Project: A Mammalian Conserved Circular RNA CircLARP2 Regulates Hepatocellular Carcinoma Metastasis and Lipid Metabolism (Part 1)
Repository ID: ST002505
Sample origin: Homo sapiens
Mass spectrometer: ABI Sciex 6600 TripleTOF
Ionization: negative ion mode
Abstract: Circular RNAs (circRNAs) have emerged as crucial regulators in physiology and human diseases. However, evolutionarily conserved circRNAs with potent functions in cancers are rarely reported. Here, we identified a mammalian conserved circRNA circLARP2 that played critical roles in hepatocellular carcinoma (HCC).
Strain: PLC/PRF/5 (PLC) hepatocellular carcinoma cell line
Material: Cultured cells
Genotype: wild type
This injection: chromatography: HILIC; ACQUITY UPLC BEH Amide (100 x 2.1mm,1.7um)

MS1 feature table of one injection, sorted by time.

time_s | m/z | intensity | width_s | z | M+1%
652 | 293.181 | 9.0e2 | 6 | - | -
652 | 255.231 | 3.7e3 | 2 | - | -
653 | 96.960 | 2.4e3 | 23 | - | -
653 | 223.027 | 1.5e3 | 11 | - | -
653 | 213.185 | 1.1e3 | 16 | 1 | 20
653 | 166.015 | 9.9e2 | 9 | - | -
653 | 158.126 | 1.6e3 | 5 | 1 | 16
653 | 234.156 | 8.6e2 | 4 | - | -
653 | 231.943 | 1.3e3 | 23 | - | -
654 | 666.066 | 1.0e3 | 2 | - | -
655 | 75.009 | 9.9e2 | 1 | - | -
655 | 185.152 | 2.6e3 | 3 | 1 | 21
655 | 265.148 | 1.9e3 | 1 | - | -
655 | 283.261 | 3.1e3 | 2 | - | -
655 | 172.144 | 1.0e3 | 11 | - | -
655 | 114.935 | 1.9e3 | 14 | - | -
656 | 241.219 | 9.4e2 | 1 | - | -
656 | 250.146 | 1.8e3 | 10 | - | -
657 | 265.146 | 2.1e3 | 2 | - | -
657 | 172.958 | 2.1e3 | 1 | - | -
657 | 154.949 | 2.8e3 | 3 | - | -
657 | 119.947 | 1.0e3 | 12 | - | -
657 | 283.263 | 2.8e3 | 4 | - | -
657 | 227.204 | 1.1e3 | 2 | - | -
658 | 255.233 | 4.1e3 | 9 | - | -
658 | 185.155 | 3.0e3 | 7 | - | -
658 | 149.025 | 1.1e3 | 7 | - | -
659 | 180.034 | 4.5e3 | 18 | - | -
659 | 166.014 | 9.2e2 | 7 | - | -
659 | 231.945 | 1.3e3 | 3 | - | -
659 | 232.922 | 1.0e3 | 2 | - | -
659 | 172.958 | 1.6e3 | 2 | - | -
660 | 141.015 | 1.2e3 | 6 | - | -
660 | 293.176 | 1.0e3 | 3 | - | -
660 | 129.092 | 1.9e3 | 19 | - | -
660 | 196.010 | 1.7e3 | 6 | - | -
660 | 255.236 | 3.5e3 | 3 | - | -
660 | 152.035 | 1.6e3 | 9 | - | -
661 | 231.942 | 1.4e3 | 2 | - | -
661 | 232.926 | 8.7e2 | 2 | 1 | 27
